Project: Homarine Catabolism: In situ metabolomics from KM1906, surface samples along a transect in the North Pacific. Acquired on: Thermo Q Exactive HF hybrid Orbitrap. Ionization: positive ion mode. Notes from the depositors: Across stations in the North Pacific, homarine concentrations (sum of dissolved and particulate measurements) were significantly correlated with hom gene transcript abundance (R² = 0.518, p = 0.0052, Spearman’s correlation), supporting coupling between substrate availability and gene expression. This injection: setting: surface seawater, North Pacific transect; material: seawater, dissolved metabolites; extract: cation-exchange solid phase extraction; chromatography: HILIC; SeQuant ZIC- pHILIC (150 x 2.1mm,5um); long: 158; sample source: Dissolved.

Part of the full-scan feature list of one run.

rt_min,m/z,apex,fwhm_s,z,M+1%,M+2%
14.63,100.076,2.1e5,96,-,-,-
14.64,62.982,2.3e5,7,-,-,-
14.64,84.064,9.9e4,211,-,-,-
14.66,86.061,1.2e5,72,-,-,-
14.68,98.072,1.6e5,65,-,-,-
14.74,119.069,2.1e5,44,-,-,-
14.77,75.100,1.6e5,83,-,-,-
14.83,64.016,2.2e5,36,-,-,-
14.91,100.076,1.9e5,11,-,-,-
14.91,272.970,1.4e5,190,-,-,-
14.91,125.071,1.1e5,60,-,-,-
15.02,62.982,2.8e5,81,-,-,-
15.02,123.041,1.3e5,69,-,-,-
15.08,474.894,9.6e4,181,-,-,-
15.38,64.016,2.0e5,156,-,-,-
15.39,72.081,2.5e5,17,-,-,-
15.39,112.062,2.1e5,12,-,-,-
15.39,86.061,1.1e5,26,-,-,-
15.42,98.072,1.9e5,18,-,-,-
15.44,75.100,1.4e5,49,-,-,-
15.58,95.050,2.2e5,33,-,-,-
15.58,125.071,9.0e4,145,-,-,-
15.61,75.056,3.4e5,289,-,-,-
15.72,98.072,1.7e5,14,-,-,-
15.75,95.050,2.5e5,40,-,-,-
15.77,391.961,1.3e5,183,-,-,-
15.89,396.916,1.9e5,183,-,-,-
15.95,322.910,1.0e5,184,-,-,-
16.05,75.100,1.4e5,134,-,-,-
16.22,139.123,9.7e4,349,-,-,-
16.55,60.045,1.4e5,220,-,-,-
16.63,400.887,2.4e5,184,-,-,-
16.80,62.982,2.8e5,44,-,-,-
16.81,95.061,1.1e5,23,-,-,-
16.83,112.062,2.8e5,15,-,-,-
16.83,100.076,2.3e5,186,-,-,-
16.89,119.069,2.4e5,83,1,5,-
17.31,62.982,3.3e5,39,-,-,-
17.36,113.108,3.2e5,31,-,-,-
17.36,97.992,2.5e5,197,-,-,-
17.38,278.903,9.0e4,184,-,-,-
17.41,128.954,1.1e6,185,-,-,-
17.44,144.927,9.2e4,183,-,-,-
17.47,113.108,3.0e5,23,-,-,-
17.56,162.929,9.0e4,173,-,-,-
17.63,62.982,2.7e5,6,-,-,-
17.69,98.072,1.5e5,30,-,-,-
17.78,257.933,6.4e6,14,-,-,-
17.78,262.888,2.0e6,18,-,-,-
17.78,284.870,8.8e5,21,-,-,-
17.78,519.814,4.9e5,13,-,-,-
17.78,546.751,2.0e5,16,-,-,-
17.78,335.910,1.6e5,17,-,-,-
17.78,360.906,1.3e5,18,-,-,-
17.80,514.859,6.8e5,11,-,-,-
17.80,541.796,1.4e5,14,-,-,-
17.80,259.937,1.2e5,14,-,-,-
17.80,536.841,1.1e5,12,-,-,-
17.80,776.739,9.4e4,10,-,-,-
17.81,497.832,1.1e5,12,-,-,-
17.83,274.959,6.9e5,14,-,-,-
17.83,524.769,2.6e5,14,-,-,-
17.83,303.915,1.1e5,17,-,-,-
17.84,279.915,3.9e5,18,-,-,-
17.84,340.866,1.3e5,20,-,-,-
17.86,306.852,2.7e5,24,-,-,-
17.86,325.897,2.4e5,20,-,-,-
17.89,307.946,1.1e5,20,-,-,-
17.90,113.108,3.0e5,35,-,-,-
17.92,362.847,9.9e4,22,-,-,-
17.92,328.834,9.0e4,24,-,-,-
17.97,98.072,1.5e5,19,-,-,-
18.01,123.041,1.6e5,165,1,10,-
18.19,97.992,2.4e5,27,-,-,-
18.23,100.076,2.2e5,15,-,-,-
18.30,72.081,2.4e5,111,-,-,-
18.30,112.062,2.0e5,13,-,-,-
18.30,212.074,1.4e5,73,-,-,-
18.33,337.899,4.2e5,12,-,-,-
18.33,342.855,1.9e5,12,-,-,-
18.33,364.837,1.7e5,12,-,-,-
18.33,98.072,1.6e5,58,-,-,-
18.33,354.926,1.1e5,12,-,-,-
18.42,75.100,1.3e5,55,-,-,-
18.45,62.061,3.4e5,7,-,-,-
18.51,400.887,2.0e5,243,1,25,-
18.57,113.108,2.8e5,16,-,-,-
18.62,62.061,3.6e5,65,-,-,-
18.64,125.071,9.9e4,240,-,-,-
18.65,100.076,1.8e5,5,-,-,-
18.82,396.916,1.4e5,242,-,-,-
18.90,113.108,2.8e5,22,-,-,-
18.98,100.076,2.0e5,19,-,-,-
19.10,111.092,1.3e5,100,-,-,-
19.28,60.045,1.9e5,124,-,-,-
19.31,113.108,3.0e5,35,-,-,-
19.37,164.067,1.1e5,446,-,-,-
19.54,92.037,1.7e5,48,-,-,-
19.57,100.076,1.9e5,18,-,-,-
19.75,100.076,1.9e5,13,-,-,-
19.85,123.040,1.7e5,95,-,-,-
19.90,62.061,3.0e5,20,-,-,-
20.03,100.076,1.9e5,9,-,-,-
20.13,100.076,1.9e5,7,-,-,-
20.18,92.037,1.8e5,90,-,-,-
20.18,111.092,1.1e5,5,-,-,-
20.23,60.045,2.1e5,91,-,-,-
20.28,137.984,1.1e5,161,-,-,-
20.40,62.061,3.1e5,62,-,-,-
20.40,123.040,1.7e5,61,-,-,-
20.43,100.076,2.0e5,15,-,-,-
20.49,100.076,1.8e5,4,-,-,-
20.63,100.076,2.0e5,17,-,-,-
20.74,64.016,1.8e5,20,-,-,-
20.82,97.992,3.0e5,222,-,-,-
20.83,100.076,1.9e5,7,-,-,-
20.87,96.958,8.9e4,238,-,-,-
20.90,64.016,1.8e5,10,-,-,-
20.99,72.081,1.8e5,57,-,-,-
21.04,139.018,4.0e5,447,-,-,-
21.05,100.076,1.9e5,18,-,-,-
21.05,137.984,1.2e5,74,-,-,-
21.10,98.072,1.7e5,15,-,-,-
21.18,278.903,1.1e5,239,-,-,-
21.30,75.056,4.3e5,373,-,-,-
21.30,64.016,2.2e5,57,-,-,-
21.30,203.956,9.2e4,219,-,-,-
21.32,75.100,1.3e5,175,-,-,-
21.39,62.061,3.1e5,23,-,-,-
21.44,92.037,1.3e5,36,-,-,-
21.61,114.092,6.1e5,866,-,-,-
21.70,228.069,6.5e5,597,-,-,-
21.70,162.929,1.6e5,232,-,-,-
21.72,113.108,3.2e5,142,-,-,-
21.78,62.982,4.4e5,241,-,-,-
21.80,62.061,3.1e5,22,-,-,-
21.80,168.946,1.8e5,208,-,-,-
21.80,98.072,1.8e5,38,-,-,-
21.80,111.092,1.2e5,103,-,-,-
21.84,164.930,9.7e4,177,-,-,-
21.86,142.948,1.1e5,215,-,-,-
21.88,214.089,1.8e7,473,1,11,5
21.89,61.040,5.3e5,386,-,-,-
21.89,100.112,1.0e5,240,-,-,-
21.92,202.922,1.9e5,190,-,-,-
21.92,234.918,1.9e5,177,-,-,-
21.94,128.954,2.0e6,237,-,-,-
21.94,144.927,1.5e5,217,-,-,-
